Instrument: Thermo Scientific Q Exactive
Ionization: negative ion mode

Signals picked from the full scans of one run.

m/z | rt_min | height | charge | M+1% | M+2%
490.263 | 2.86 | 4.8e5 | 1 | 39 | -
331.191 | 2.86 | 3.3e5 | - | - | -
681.377 | 2.86 | 3.3e5 | - | - | -
136.040 | 2.86 | 2.0e5 | - | - | -
343.131 | 2.86 | 1.8e5 | - | - | -
361.223 | 2.86 | 1.7e5 | - | - | -
542.315 | 2.86 | 1.6e5 | - | - | -
577.374 | 2.86 | 1.6e5 | - | - | -
116.050 | 2.86 | 1.5e5 | - | - | -
448.174 | 2.86 | 1.5e5 | - | - | -
430.354 | 2.86 | 1.4e5 | - | - | -
426.321 | 2.86 | 1.4e5 | - | - | -
347.244 | 2.86 | 1.4e5 | - | - | -
505.187 | 2.86 | 1.3e5 | - | - | -
270.928 | 2.87 | 9.1e5 | - | - | -
436.140 | 2.87 | 3.7e5 | 1 | 34 | -
137.986 | 2.87 | 2.8e5 | - | - | -
373.296 | 2.87 | 2.4e5 | - | - | -
162.056 | 2.87 | 2.2e5 | - | - | -
926.471 | 2.87 | 2.1e5 | 1 | 81 | -
668.350 | 2.87 | 1.8e5 | 2 | 67 | -
404.274 | 2.87 | 1.7e5 | - | - | -
155.071 | 2.87 | 1.6e5 | - | - | -
265.108 | 2.87 | 1.6e5 | - | - | -
640.403 | 2.87 | 1.5e5 | - | - | -
84.009 | 2.87 | 1.4e5 | - | - | -
273.030 | 2.87 | 1.3e5 | - | - | -
97.029 | 2.87 | 1.2e5 | - | - | -
256.013 | 2.87 | 3.1e5 | - | - | -
448.217 | 2.87 | 2.9e5 | - | - | -
467.103 | 2.87 | 2.8e5 | - | - | -
276.912 | 2.87 | 2.0e5 | - | - | -
274.915 | 2.87 | 1.8e5 | - | - | -
169.087 | 2.87 | 1.7e5 | - | - | -
155.107 | 2.87 | 1.5e5 | - | - | -
227.129 | 2.88 | 2.0e5 | - | - | -
385.178 | 2.88 | 1.6e5 | - | - | -
466.263 | 2.88 | 1.5e5 | - | - | -
190.007 | 2.88 | 1.3e5 | - | - | -
446.202 | 2.88 | 5.8e5 | 1 | 31 | -
225.124 | 2.88 | 3.1e5 | - | - | -
174.059 | 2.88 | 2.6e5 | - | - | -
283.155 | 2.88 | 1.6e5 | - | - | -
241.217 | 2.88 | 1.5e5 | - | - | -
345.191 | 2.88 | 1.5e5 | - | - | -
253.217 | 2.88 | 1.2e5 | - | - | -
586.513 | 2.88 | 1.2e5 | - | - | -
702.280 | 2.88 | 1.1e5 | - | - | -
300.987 | 2.88 | 1.1e5 | - | - | -
373.045 | 2.89 | 8.7e5 | 1 | 38 | -
313.238 | 2.89 | 5.9e5 | 1 | 27 | -
924.507 | 2.89 | 5.3e5 | 1 | 36 | -
446.188 | 2.89 | 3.5e5 | - | - | -
704.295 | 2.89 | 3.2e5 | 1 | 44 | -
465.103 | 2.89 | 2.7e5 | - | - | -
264.073 | 2.89 | 1.8e5 | - | - | -
293.176 | 2.89 | 1.8e5 | - | - | -
485.248 | 2.89 | 1.5e5 | - | - | -
301.006 | 2.89 | 1.5e5 | - | - | -
682.380 | 2.89 | 1.4e5 | - | - | -
512.637 | 2.89 | 1.3e5 | - | - | -
479.338 | 2.89 | 1.3e5 | - | - | -
436.292 | 2.89 | 1.2e5 | - | - | -
270.207 | 2.89 | 1.1e5 | - | - | -
135.971 | 2.89 | 3.7e5 | - | - | -
271.155 | 2.89 | 1.2e5 | - | - | -
209.118 | 2.89 | 1.1e5 | - | - | -
166.040 | 2.90 | 4.9e5 | - | - | -
514.654 | 2.90 | 4.7e5 | - | - | -
351.218 | 2.90 | 3.7e5 | - | - | -
417.059 | 2.90 | 3.0e5 | - | - | -
257.005 | 2.90 | 1.7e5 | - | - | -
191.107 | 2.90 | 1.2e5 | - | - | -
307.264 | 2.90 | 1.2e5 | - | - | -
462.195 | 2.90 | 1.1e5 | - | - | -
171.102 | 2.90 | 6.7e5 | - | - | -
226.061 | 2.90 | 3.0e5 | - | - | -
178.844 | 2.90 | 2.6e5 | - | - | -
574.268 | 2.90 | 1.8e5 | - | - | -
140.919 | 2.90 | 1.7e5 | - | - | -
340.185 | 2.90 | 1.7e5 | - | - | -
243.171 | 2.90 | 1.4e5 | - | - | -
923.503 | 2.91 | 7.6e5 | - | - | -
270.617 | 2.91 | 4.8e5 | 2 | 36 | -
100.004 | 2.91 | 4.5e5 | - | - | -
333.207 | 2.91 | 4.0e5 | 1 | 20 | -
405.286 | 2.91 | 3.4e5 | - | - | -
514.667 | 2.91 | 3.1e5 | - | - | -
834.528 | 2.91 | 2.6e5 | 1 | 41 | -
185.118 | 2.91 | 2.1e5 | - | - | -
180.842 | 2.91 | 2.0e5 | - | - | -
272.127 | 2.91 | 1.8e5 | - | - | -
194.988 | 2.91 | 1.7e5 | - | - | -
257.984 | 2.91 | 1.7e5 | - | - | -
149.060 | 2.91 | 1.5e5 | - | - | -
281.139 | 2.91 | 1.5e5 | - | - | -
173.118 | 2.91 | 1.4e5 | - | - | -
626.387 | 2.91 | 1.3e5 | 2 | 89 | -
279.160 | 2.91 | 1.3e5 | - | - | -
295.155 | 2.91 | 1.3e5 | - | - | -
408.964 | 2.91 | 1.3e5 | - | - | -
112.985 | 2.91 | 1.2e5 | - | - | -
265.144 | 2.91 | 1.2e5 | - | - | -
160.040 | 2.91 | 1.1e5 | - | - | -
99.008 | 2.91 | 1.1e5 | - | - | -
149.009 | 2.91 | 5.5e5 | - | - | -
135.045 | 2.91 | 4.3e5 | - | - | -
151.040 | 2.91 | 2.3e5 | - | - | -
810.530 | 2.91 | 2.2e5 | 1 | 59 | -
211.097 | 2.91 | 2.0e5 | - | - | -
142.917 | 2.91 | 1.8e5 | - | - | -
511.263 | 2.91 | 1.5e5 | - | - | -
490.127 | 2.91 | 1.2e5 | - | - | -
127.040 | 2.92 | 1.6e5 | - | - | -
485.230 | 2.92 | 1.5e5 | - | - | -
448.240 | 2.92 | 1.3e5 | - | - | -
130.066 | 2.92 | 1.2e5 | - | - | -
327.182 | 2.92 | 1.2e5 | - | - | -
263.129 | 2.92 | 1.2e5 | - | - | -
213.113 | 2.92 | 1.2e5 | - | - | -
513.905 | 2.92 | 3.8e5 | - | - | -
209.045 | 2.92 | 3.5e5 | - | - | -
224.027 | 2.92 | 3.5e5 | - | - | -
199.097 | 2.92 | 1.6e5 | - | - | -
241.108 | 2.92 | 1.4e5 | - | - | -
352.213 | 2.92 | 1.3e5 | - | - | -
301.060 | 2.92 | 1.3e5 | - | - | -
83.014 | 2.92 | 1.1e5 | - | - | -
233.154 | 2.92 | 1.1e5 | - | - | -
242.038 | 2.92 | 1.1e5 | - | - | -
241.039 | 2.93 | 7.8e5 | - | - | -
271.625 | 2.93 | 5.0e5 | - | - | -
883.532 | 2.93 | 4.4e5 | 1 | 47 | -
260.104 | 2.93 | 4.3e5 | - | - | -
479.373 | 2.93 | 3.6e5 | 1 | 34 | -
806.497 | 2.93 | 3.0e5 | 1 | 45 | -
338.012 | 2.93 | 2.7e5 | - | - | -
483.233 | 2.93 | 1.8e5 | - | - | -
391.197 | 2.93 | 1.7e5 | - | - | -
695.466 | 2.93 | 1.3e5 | - | - | -
434.200 | 2.93 | 1.3e5 | - | - | -
782.497 | 2.93 | 1.2e5 | - | - | -
909.548 | 2.93 | 1.2e5 | - | - | -
786.506 | 2.93 | 1.1e5 | - | - | -
97.066 | 2.93 | 1.1e5 | - | - | -
857.517 | 2.93 | 8.0e5 | 1 | 52 | 22
186.103 | 2.93 | 4.7e5 | - | - | -
311.223 | 2.93 | 2.2e5 | - | - | -
436.216 | 2.93 | 2.1e5 | - | - | -
451.169 | 2.93 | 1.6e5 | - | - | -
466.302 | 2.93 | 1.3e5 | - | - | -
136.891 | 2.94 | 4.1e5 | - | - | -
412.216 | 2.94 | 3.2e5 | - | - | -
467.315 | 2.94 | 3.0e5 | 1 | 29 | 35
230.965 | 2.94 | 2.6e5 | - | - | -
225.025 | 2.94 | 2.5e5 | - | - | -
881.517 | 2.94 | 1.8e5 | 1 | 64 | -
421.155 | 2.94 | 1.7e5 | - | - | -
297.170 | 2.94 | 1.7e5 | - | - | -
135.894 | 2.94 | 1.5e5 | - | - | -
277.015 | 2.94 | 1.5e5 | - | - | -
221.104 | 2.94 | 1.5e5 | - | - | -
317.175 | 2.94 | 1.3e5 | - | - | -
384.185 | 2.94 | 1.3e5 | - | - | -
171.066 | 2.94 | 1.3e5 | - | - | -
788.522 | 2.94 | 1.2e5 | - | - | -
427.031 | 2.94 | 1.1e5 | - | - | -
762.507 | 2.94 | 6.9e5 | 1 | 48 | -
122.033 | 2.94 | 3.6e5 | - | - | -
738.507 | 2.94 | 3.2e5 | 1 | 51 | -
408.185 | 2.94 | 2.9e5 | - | - | -
132.056 | 2.94 | 2.7e5 | - | - | -
206.082 | 2.94 | 2.5e5 | - | - | -
99.045 | 2.94 | 1.8e5 | - | - | -
333.192 | 2.94 | 1.7e5 | - | - | -
339.145 | 2.94 | 1.4e5 | - | - | -
766.538 | 2.94 | 1.4e5 | - | - | -
450.177 | 2.94 | 1.3e5 | - | - | -
365.015 | 2.94 | 1.3e5 | - | - | -
325.166 | 2.94 | 1.2e5 | - | - | -
337.215 | 2.94 | 1.2e5 | - | - | -
504.242 | 2.94 | 1.1e5 | - | - | -
239.092 | 2.94 | 1.1e5 | - | - | -
101.061 | 2.95 | 5.9e5 | - | - | -
160.043 | 2.95 | 1.4e5 | - | - | -
347.207 | 2.95 | 1.4e5 | - | - | -
183.102 | 2.95 | 1.3e5 | - | - | -
346.259 | 2.95 | 1.3e5 | - | - | -
113.061 | 2.95 | 1.3e5 | - | - | -
345.087 | 2.96 | 3.0e5 | - | - | -
353.014 | 2.96 | 3.0e5 | - | - | -
166.062 | 2.96 | 2.0e5 | - | - | -
194.057 | 2.96 | 1.6e5 | - | - | -
301.023 | 2.96 | 1.5e5 | - | - | -
217.062 | 2.96 | 1.4e5 | - | - | -
353.233 | 2.96 | 1.2e5 | - | - | -
146.024 | 2.96 | 4.0e5 | - | - | -
300.025 | 2.96 | 2.1e5 | - | - | -
367.212 | 2.96 | 1.7e5 | - | - | -
369.228 | 2.96 | 1.3e5 | - | - | -
461.181 | 2.96 | 1.3e5 | - | - | -
349.202 | 2.96 | 1.3e5 | - | - | -
341.197 | 2.96 | 1.1e5 | - | - | -
285.207 | 2.97 | 8.6e5 | 1 | 16 | -
530.279 | 2.97 | 6.9e5 | 1 | 30 | -
330.134 | 2.97 | 6.7e5 | 2 | 30 | -
299.186 | 2.97 | 1.7e5 | - | - | -
193.070 | 2.97 | 1.5e5 | - | - | -
331.176 | 2.97 | 1.4e5 | - | - | -
305.175 | 2.97 | 1.3e5 | - | - | -
355.010 | 2.97 | 1.2e5 | - | - | -
317.161 | 2.97 | 3.7e5 | - | - | -
319.176 | 2.97 | 3.2e5 | - | - | -
661.275 | 2.97 | 2.7e5 | 1 | 37 | -
185.082 | 2.97 | 1.8e5 | - | - | -
231.123 | 2.97 | 1.4e5 | - | - | -
645.304 | 2.97 | 1.3e5 | - | - | -
231.077 | 2.97 | 1.2e5 | - | - | -
476.278 | 2.98 | 8.7e5 | 1 | 28 | -
422.162 | 2.98 | 7.5e5 | 1 | 29 | -
478.294 | 2.98 | 6.1e5 | 1 | 31 | -
305.160 | 2.98 | 4.9e5 | 1 | 17 | -
451.213 | 2.98 | 4.1e5 | - | - | -
544.268 | 2.98 | 3.8e5 | 1 | 31 | -
595.288 | 2.98 | 3.6e5 | - | - | -
528.309 | 2.98 | 3.3e5 | 1 | 34 | -
598.372 | 2.98 | 3.1e5 | 1 | 49 | -
540.330 | 2.98 | 3.0e5 | - | - | -
643.288 | 2.98 | 3.0e5 | 1 | 45 | -
570.341 | 2.98 | 2.4e5 | - | - | -
604.299 | 2.98 | 2.2e5 | - | - | -
571.288 | 2.98 | 2.1e5 | - | - | -
552.330 | 2.98 | 2.0e5 | - | - | -
157.087 | 2.98 | 1.9e5 | - | - | -
498.264 | 2.98 | 1.9e5 | - | - | -
496.267 | 2.98 | 1.8e5 | - | - | -
606.377 | 2.98 | 1.7e5 | - | - | -
331.142 | 2.98 | 1.5e5 | - | - | -
588.330 | 2.98 | 1.3e5 | - | - | -
319.027 | 2.98 | 1.2e5 | - | - | -
594.341 | 2.98 | 1.2e5 | - | - | -
309.207 | 2.98 | 1.1e5 | - | - | -
568.268 | 2.98 | 5.0e5 | 1 | 38 | -
462.286 | 2.98 | 4.5e5 | - | - | -
556.298 | 2.98 | 3.8e5 | - | - | -
437.267 | 2.98 | 3.0e5 | - | - | -
618.341 | 2.98 | 2.2e5 | 1 | 37 | 75
838.559 | 2.98 | 2.2e5 | - | - | -
435.252 | 2.98 | 2.2e5 | - | - | -
527.297 | 2.98 | 1.5e5 | - | - | -
283.191 | 2.98 | 1.4e5 | - | - | -
553.928 | 2.98 | 1.3e5 | - | - | -
243.160 | 2.98 | 1.2e5 | - | - | -
697.357 | 2.98 | 1.2e5 | - | - | -
228.044 | 2.98 | 1.1e5 | - | - | -
181.077 | 2.99 | 5.0e5 | - | - | -
632.301 | 2.99 | 2.4e5 | 1 | 39 | -
361.181 | 2.99 | 2.3e5 | - | - | -
245.139 | 2.99 | 1.1e5 | - | - | -
257.176 | 2.99 | 5.1e5 | 1 | 20 | -
457.235 | 2.99 | 2.4e5 | 1 | 30 | -
378.132 | 2.99 | 2.0e5 | - | - | -
581.926 | 2.99 | 1.7e5 | - | - | -
214.181 | 2.99 | 1.4e5 | - | - | -
335.171 | 2.99 | 1.2e5 | - | - | -
508.341 | 3.00 | 6.1e5 | - | - | -
580.324 | 3.00 | 4.7e5 | 1 | 35 | -
427.169 | 3.00 | 2.8e5 | 1 | 34 | -
433.235 | 3.00 | 2.6e5 | - | - | -
629.365 | 3.00 | 2.4e5 | 1 | 35 | -
303.146 | 3.00 | 1.8e5 | - | - | -
200.050 | 3.00 | 1.8e5 | - | - | -
463.290 | 3.00 | 1.6e5 | - | - | -
458.348 | 3.00 | 1.5e5 | - | - | -
933.532 | 3.00 | 1.4e5 | - | - | -
544.317 | 3.00 | 1.4e5 | - | - | -
229.144 | 3.00 | 1.2e5 | - | - | -
576.330 | 3.00 | 1.1e5 | - | - | -
600.324 | 3.00 | 9.2e5 | 1 | 22 | -
602.302 | 3.00 | 7.5e5 | 1 | 39 | -
929.529 | 3.00 | 4.4e5 | 1 | 55 | 27
628.325 | 3.00 | 3.4e5 | 1 | 41 | -
901.499 | 3.00 | 3.1e5 | 1 | 64 | -
409.236 | 3.00 | 3.0e5 | - | - | -
569.365 | 3.00 | 2.8e5 | - | - | -
596.393 | 3.00 | 2.5e5 | - | - | -
585.386 | 3.00 | 2.3e5 | - | - | -
405.904 | 3.00 | 1.8e5 | - | - | -
504.310 | 3.00 | 1.8e5 | - | - | -
228.160 | 3.00 | 1.7e5 | - | - | -
889.578 | 3.00 | 1.7e5 | 1 | 87 | -
253.144 | 3.00 | 1.5e5 | - | - | -
597.304 | 3.00 | 1.5e5 | - | - | -
608.392 | 3.00 | 1.3e5 | - | - | -
277.144 | 3.00 | 1.2e5 | - | - | -
271.191 | 3.00 | 1.2e5 | - | - | -
814.518 | 3.00 | 1.2e5 | - | - | -
975.640 | 3.00 | 1.1e5 | - | - | -
167.061 | 3.01 | 4.9e5 | - | - | -
174.056 | 3.01 | 3.8e5 | - | - | -
96.960 | 3.01 | 2.7e5 | - | - | -
215.015 | 3.01 | 2.6e5 | - | - | -
949.493 | 3.01 | 1.9e5 | 1 | 53 | -
839.563 | 3.01 | 1.2e5 | - | - | -
680.414 | 3.01 | 1.2e5 | - | - | -
178.051 | 3.01 | 3.1e5 | - | - | -
406.427 | 3.01 | 1.9e5 | - | - | -
509.345 | 3.01 | 1.7e5 | - | - | -
99.009 | 3.01 | 1.7e5 | - | - | -
190.051 | 3.01 | 1.4e5 | - | - | -
557.301 | 3.01 | 1.3e5 | - | - | -
408.174 | 3.02 | 8.9e5 | - | - | -
888.574 | 3.02 | 2.8e5 | - | - | -
273.171 | 3.02 | 1.4e5 | - | - | -
111.020 | 3.02 | 1.3e5 | - | - | -
814.559 | 3.02 | 1.3e5 | - | - | -
119.035 | 3.02 | 1.1e5 | - | - | -
158.082 | 3.03 | 2.4e5 | - | - | -
865.578 | 3.03 | 6.6e5 | - | - | -
137.024 | 3.03 | 1.2e5 | - | - | -
85.029 | 3.04 | 3.0e5 | - | - | -
172.098 | 3.04 | 7.5e5 | 1 | 11 | -
225.007 | 3.04 | 3.7e5 | - | - | -
171.056 | 3.04 | 1.4e5 | - | - | -
255.141 | 3.04 | 1.3e5 | - | - | -
215.092 | 3.05 | 1.6e5 | - | - | -
146.028 | 3.05 | 1.1e5 | - | - | -
216.051 | 3.05 | 2.2e5 | - | - | -
120.016 | 3.05 | 1.6e5 | - | - | -
157.050 | 3.05 | 1.5e5 | - | - | -
75.008 | 3.06 | 6.6e5 | - | - | -
167.020 | 3.06 | 2.1e5 | - | - | -
116.050 | 3.06 | 1.3e5 | - | - | -
187.097 | 3.06 | 1.1e5 | - | - | -
224.165 | 3.06 | 4.1e5 | 1 | 16 | -
184.025 | 3.06 | 3.9e5 | - | - | -
260.044 | 3.06 | 3.8e5 | - | - | -
286.050 | 3.06 | 1.7e5 | - | - | -
405.911 | 3.06 | 1.6e5 | - | - | -
205.070 | 3.06 | 1.6e5 | - | - | -
242.103 | 3.06 | 1.5e5 | - | - | -
239.032 | 3.06 | 1.4e5 | - | - | -
515.102 | 3.06 | 1.2e5 | - | - | -
201.077 | 3.06 | 1.1e5 | - | - | -
273.066 | 3.07 | 4.2e5 | - | - | -
143.071 | 3.07 | 1.9e5 | - | - | -
406.433 | 3.07 | 1.7e5 | - | - | -
117.056 | 3.07 | 1.5e5 | - | - | -
262.041 | 3.07 | 1.4e5 | - | - | -
147.066 | 3.08 | 8.1e5 | - | - | -
71.013 | 3.08 | 8.0e5 | - | - | -
98.025 | 3.08 | 6.2e5 | - | - | -
294.032 | 3.08 | 4.1e5 | - | - | -
103.040 | 3.08 | 2.9e5 | - | - | -
98.967 | 3.08 | 2.1e5 | - | - | -
160.059 | 3.08 | 1.2e5 | - | - | -
130.087 | 3.08 | 7.2e5 | - | - | -
100.004 | 3.08 | 4.9e5 | - | - | -
817.534 | 3.08 | 3.9e5 | - | - | -
180.078 | 3.08 | 3.7e5 | - | - | -
173.043 | 3.08 | 3.0e5 | - | - | -
341.032 | 3.08 | 1.9e5 | - | - | -
226.083 | 3.08 | 1.9e5 | - | - | -
115.040 | 3.09 | 4.4e5 | - | - | -
116.071 | 3.09 | 3.2e5 | - | - | -
105.989 | 3.09 | 2.0e5 | - | - | -
225.051 | 3.09 | 1.6e5 | - | - | -
296.029 | 3.09 | 1.5e5 | - | - | -
259.039 | 3.09 | 1.4e5 | - | - | -
227.067 | 3.09 | 1.2e5 | - | - | -
248.034 | 3.09 | 1.1e5 | - | - | -
94.030 | 3.09 | 1.1e5 | - | - | -
840.532 | 3.09 | 4.4e5 | 1 | 49 | -
305.056 | 3.09 | 3.2e5 | - | - | -
309.043 | 3.09 | 3.0e5 | - | - | -
819.528 | 3.09 | 1.3e5 | - | - | -
261.055 | 3.10 | 4.4e5 | 1 | 18 | -
272.035 | 3.10 | 2.5e5 | - | - | -
155.865 | 3.10 | 1.4e5 | - | - | -
96.970 | 3.11 | 5.0e5 | - | - | -
153.868 | 3.11 | 2.2e5 | - | - | -
398.104 | 3.11 | 1.5e5 | - | - | -
116.972 | 3.11 | 1.1e5 | - | - | -
274.050 | 3.11 | 1.1e5 | - | - | -
164.836 | 3.12 | 3.3e5 | - | - | -
201.802 | 3.12 | 2.5e5 | - | - | -
256.040 | 3.12 | 2.3e5 | - | - | -
193.815 | 3.12 | 1.1e5 | - | - | -
792.531 | 3.12 | 3.3e5 | 1 | 50 | -
173.004 | 3.12 | 3.2e5 | - | - | -
175.001 | 3.12 | 1.4e5 | - | - | -
816.531 | 3.13 | 8.2e5 | - | - | -
818.528 | 3.13 | 2.7e5 | - | - | -
300.067 | 3.13 | 1.1e5 | - | - | -
276.978 | 3.13 | 1.1e5 | - | - | -
371.104 | 3.13 | 1.1e5 | - | - | -
136.891 | 3.15 | 4.5e5 | - | - | -
161.009 | 3.16 | 1.1e5 | - | - | -
135.895 | 3.16 | 1.7e5 | - | - | -
893.609 | 3.16 | 1.4e5 | - | - | -
